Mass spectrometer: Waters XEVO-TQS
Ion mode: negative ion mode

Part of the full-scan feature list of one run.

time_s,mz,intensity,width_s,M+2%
213,203.262,6.3e6,158,-
213,207.872,5.6e6,148,-
216,203.966,2.6e7,105,-
216,203.902,2.4e7,111,-
216,205.439,1.4e7,100,-
216,206.143,1.2e7,216,-
221,114.848,2.5e7,274,-
221,114.784,2.4e7,121,-
221,114.656,2.3e7,124,-
221,205.759,2.0e7,174,-
221,312.862,5.8e6,21,-
224,115.040,2.8e7,124,-
224,114.592,2.1e7,124,-
224,205.503,1.5e7,195,-
224,116.640,1.3e7,300,-
224,116.448,6.5e6,179,-
227,205.311,8.6e6,90,-
229,204.159,1.3e7,103,-
229,206.271,5.8e6,47,-
229,294.425,5.2e6,87,-
232,205.951,2.0e7,237,-
232,204.030,1.9e7,105,-
232,203.454,1.7e7,105,-
235,212.801,1.8e7,121,-
235,212.545,1.7e7,116,-
235,203.390,1.4e7,105,-
235,214.402,1.2e7,124,-
235,203.326,1.1e7,97,-
235,212.289,7.4e6,105,-
235,303.772,6.6e6,84,-
235,303.644,6.0e6,69,-
235,303.323,4.7e6,50,-
237,203.710,2.5e7,237,-
237,205.375,1.2e7,105,-
237,294.937,5.6e6,69,-
237,214.210,5.5e6,76,-
237,208.000,4.9e6,90,-
237,294.873,4.5e6,69,-
237,146.923,4.4e6,87,-
240,200.894,5.7e6,66,-
240,200.765,5.4e6,42,-
240,201.150,4.9e6,45,-
242,116.961,1.4e7,121,-
242,156.847,9.3e6,8,-
242,156.719,7.3e6,8,-
242,157.103,6.7e6,11,-
242,200.829,5.6e6,42,-
242,201.214,5.1e6,45,-
242,156.655,4.7e6,8,-
245,201.086,6.4e6,42,-
248,214.722,2.1e7,121,-
248,216.899,1.7e7,47,-
248,214.338,1.1e7,111,-
248,214.274,8.1e6,116,-
248,303.708,6.6e6,71,-
248,294.809,4.9e6,66,-
250,204.095,2.0e7,108,-
250,214.530,1.8e7,113,-
250,216.450,1.2e7,53,-
250,204.223,8.0e6,95,-
250,303.579,6.7e6,42,-
250,303.516,6.4e6,26,-
250,201.022,6.1e6,50,-
250,303.900,5.9e6,47,-
250,200.958,5.9e6,42,-
250,304.028,4.7e6,53,-
250,312.670,4.7e6,87,-
250,303.964,4.7e6,42,-
253,216.771,2.2e7,50,-
253,214.594,1.7e7,111,-
253,303.836,6.0e6,74,-
253,303.387,5.8e6,90,-
253,303.259,4.9e6,32,-
256,216.835,1.9e7,45,-
256,303.451,5.8e6,47,-
256,207.936,4.9e6,129,-
256,293.017,4.8e6,32,-
256,292.761,4.5e6,40,-
258,206.015,2.2e7,103,-
258,203.582,2.0e7,103,-
258,203.518,1.8e7,227,-
258,206.079,1.7e7,145,-
261,314.654,5.5e6,21,-
261,314.398,5.5e6,18,-
261,312.606,5.3e6,24,-
261,314.590,5.1e6,61,-
261,295.001,4.4e6,71,-
264,294.617,5.9e6,66,-
264,294.745,4.8e6,53,-
264,314.462,4.6e6,21,-
266,203.774,2.2e7,103,-
266,205.631,1.8e7,174,-
266,205.567,1.8e7,195,-
266,207.744,5.6e6,100,-
266,208.064,5.6e6,82,-
269,205.823,2.3e7,190,-
269,205.695,1.9e7,190,-
269,215.170,8.7e6,119,-
269,206.207,8.1e6,158,-
269,312.926,5.0e6,32,-
269,217.347,4.4e6,42,-
274,305.308,7.8e7,8,-
274,222.852,3.6e7,8,-
274,222.980,3.5e7,8,-
274,223.172,3.3e7,8,-
274,140.393,2.3e7,11,-
274,305.500,1.8e7,8,-
274,223.365,1.6e7,11,-
274,305.884,1.6e7,8,-
274,305.564,1.4e7,8,-
274,306.012,1.3e7,13,-
274,305.628,1.1e7,13,-
274,142.122,8.4e6,11,-
277,140.841,1.3e8,11,-
277,140.905,1.3e8,11,-
277,140.969,1.3e8,11,-
277,141.033,1.3e8,11,-
277,141.097,1.3e8,11,-
277,140.777,1.3e8,11,-
277,141.161,1.3e8,11,-
277,140.713,1.3e8,11,-
277,140.649,1.3e8,11,-
277,304.988,1.3e8,8,-
277,141.225,1.3e8,11,-
277,305.052,1.3e8,8,-
277,304.924,1.3e8,8,-
277,305.116,1.2e8,8,-
277,304.668,1.2e8,8,-
277,140.585,1.2e8,11,-
277,304.732,1.2e8,8,-
277,304.604,1.1e8,13,-
277,305.180,1.1e8,8,-
277,141.289,9.6e7,11,-
277,304.476,9.1e7,11,-
277,140.521,8.9e7,11,-
277,305.244,8.9e7,8,-
277,304.412,7.1e7,8,-
277,141.353,5.4e7,11,-
277,140.457,4.8e7,11,-
277,305.372,4.5e7,8,-
277,223.237,2.8e7,8,-
277,305.436,2.7e7,8,-
277,141.417,2.3e7,11,-
277,223.301,2.0e7,8,-
277,305.692,1.2e7,8,-
277,305.820,1.1e7,16,-
277,305.756,1.1e7,18,-
277,142.058,6.4e6,11,-
285,212.865,1.1e7,63,-
285,124.195,6.0e6,34,-
285,208.000,5.3e6,21,-
285,294.489,4.8e6,174,-
287,215.042,1.1e7,63,-
287,214.978,8.9e6,90,-
287,215.106,8.3e6,69,-
287,212.481,7.6e6,76,-
287,212.289,4.7e6,95,-
290,115.104,2.3e7,224,-
290,214.530,1.0e7,63,-
293,449.981,4.6e6,87,-
295,212.545,7.9e6,74,-
295,212.353,6.8e6,45,-
295,292.825,5.0e6,42,-
295,216.322,4.6e6,50,-
298,212.673,1.4e7,32,-
298,214.658,1.2e7,82,-
298,203.326,8.2e6,71,-
298,212.417,7.2e6,58,-
298,216.386,6.3e6,103,-
298,207.808,5.4e6,40,-
300,205.311,7.4e6,142,-
306,213.121,5.5e6,55,-
306,303.900,5.2e6,34,-
306,303.772,5.0e6,71,-
308,212.993,9.8e6,79,-
308,213.057,9.7e6,16,-
308,283.606,5.7e6,42,-
308,303.516,5.1e6,66,-
308,303.579,4.5e6,113,-
311,204.223,7.4e6,108,-
311,294.745,6.2e6,37,-
314,303.708,5.0e6,45,-
314,312.478,4.8e6,42,-
314,294.809,4.4e6,32,-
316,214.594,1.1e7,84,-
322,210.817,4.8e6,45,-
324,303.644,4.6e6,71,-
329,211.201,6.8e6,32,-
332,216.642,1.7e7,171,-
332,324.961,5.4e6,74,-
332,211.329,4.5e6,16,-
335,217.027,1.9e7,198,-
335,216.899,1.9e7,171,-
335,216.963,1.9e7,126,-
335,217.091,1.7e7,124,-
335,216.835,1.7e7,153,-
335,217.155,1.5e7,169,-
335,211.009,9.0e6,16,-
335,211.073,8.7e6,37,-
335,210.881,7.6e6,29,-
335,210.753,6.9e6,34,-
335,210.625,5.1e6,18,-
335,211.265,5.1e6,37,-
337,211.137,9.1e6,32,-
337,210.945,7.7e6,16,-
337,310.557,4.8e6,126,-
337,210.689,4.8e6,34,-
340,216.578,1.5e7,177,-
340,292.505,4.4e6,82,-
345,295.001,4.9e6,16,-
348,217.283,9.8e6,119,-
353,292.569,5.1e6,90,-
358,294.553,4.4e6,45,-
361,294.873,5.3e6,32,-
364,294.425,5.0e6,37,-
369,217.219,1.3e7,132,-
369,217.347,8.3e6,37,-
369,61.899,5.8e6,105,-
374,294.617,5.3e6,97,-
374,312.926,4.5e6,26,-
385,61.643,5.1e6,137,-
401,214.210,6.2e7,13,-
401,214.274,5.8e7,11,-
401,214.338,4.7e7,11,-
401,214.402,2.7e7,11,-
401,214.466,1.8e7,11,-
419,61.579,5.3e6,11,-
427,117.153,2.0e7,11,-
427,117.025,1.9e7,47,-
427,116.769,1.7e7,18,-
427,117.089,1.7e7,45,-
427,117.217,1.4e7,13,-
427,116.576,1.2e7,158,-
427,117.281,1.1e7,11,-
427,117.345,5.6e6,13,-
437,292.889,4.7e6,42,-
445,133.158,4.3e7,11,-
445,133.030,4.3e7,13,-
445,132.838,4.1e7,13,-
445,133.287,2.9e7,11,-
448,133.094,4.2e7,11,-
448,132.902,4.1e7,11,-
448,132.710,3.2e7,11,-
448,132.646,2.8e7,13,-
448,132.582,2.3e7,13,-
448,132.518,1.4e7,18,-
466,174.837,1.7e7,13,-
466,174.901,1.5e7,8,-
466,252.941,4.6e6,13,-
469,96.985,6.1e7,8,-
469,96.921,5.8e7,8,-
469,97.049,5.3e7,8,-
469,96.793,5.3e7,8,-
469,97.113,5.1e7,8,-
469,97.177,5.0e7,8,-
469,96.665,4.6e7,8,-
469,97.305,1.8e7,8,-
469,175.029,1.5e7,16,-
469,174.709,1.3e7,16,-
469,194.876,7.5e6,11,-
469,194.812,7.1e6,13,-
469,194.940,7.0e6,8,-
469,194.684,6.3e6,11,-
469,194.748,6.0e6,11,-
469,195.132,5.3e6,11,-
469,195.004,5.1e6,11,-
469,194.555,4.7e6,8,-
485,164.914,6.5e6,13,-
485,78.738,4.9e6,11,-
485,79.122,4.8e6,18,-
485,79.058,4.5e6,18,-
485,78.994,4.4e6,29,-
527,173.044,4.5e6,40,-
530,94.872,5.2e6,134,-
553,95.064,6.8e6,37,-
553,95.000,6.2e6,111,-
553,94.936,5.7e6,61,-
553,95.128,4.8e6,145,-
556,94.680,5.3e6,124,-
561,94.744,5.4e6,129,-
561,94.808,5.2e6,87,-
564,95.192,5.1e6,79,-
564,94.616,4.7e6,108,-
640,450.686,7.1e6,119,-
646,340.325,4.5e6,126,-
654,478.659,6.1e6,150,-
659,296.986,7.8e6,192,-
659,338.533,7.5e6,55,-
659,450.814,6.6e6,47,-
664,296.858,7.6e6,169,-
664,326.177,7.1e6,90,-
669,311.582,8.1e6,161,-
669,477.763,6.9e6,184,-
680,339.493,8.6e6,232,-
680,256.462,6.4e6,140,-
683,297.050,9.1e6,158,-
685,312.030,5.8e6,132,-
685,297.434,5.6e6,74,-
685,451.390,5.3e6,66,-
696,339.557,6.4e6,116,-
696,340.389,4.4e6,177,-
698,311.710,7.2e6,66,-
698,311.966,7.1e6,97,-
701,338.597,9.2e6,211,-
701,296.538,4.5e6,50,-
704,325.985,6.5e6,163,-
709,296.602,6.7e6,137,-
711,326.113,7.6e6,153,-
711,325.665,6.4e6,111,-
711,326.369,6.2e6,166,-
711,312.286,5.7e6,42,-
714,312.222,6.2e6,132,-
714,312.478,4.7e6,18,-
719,325.537,1.1e7,253,-
722,297.306,7.9e6,132,-
725,339.621,6.3e6,63,-
725,326.305,5.6e6,145,-
730,325.793,9.4e6,84,-
730,449.661,7.1e6,245,-
730,311.902,5.7e6,148,-
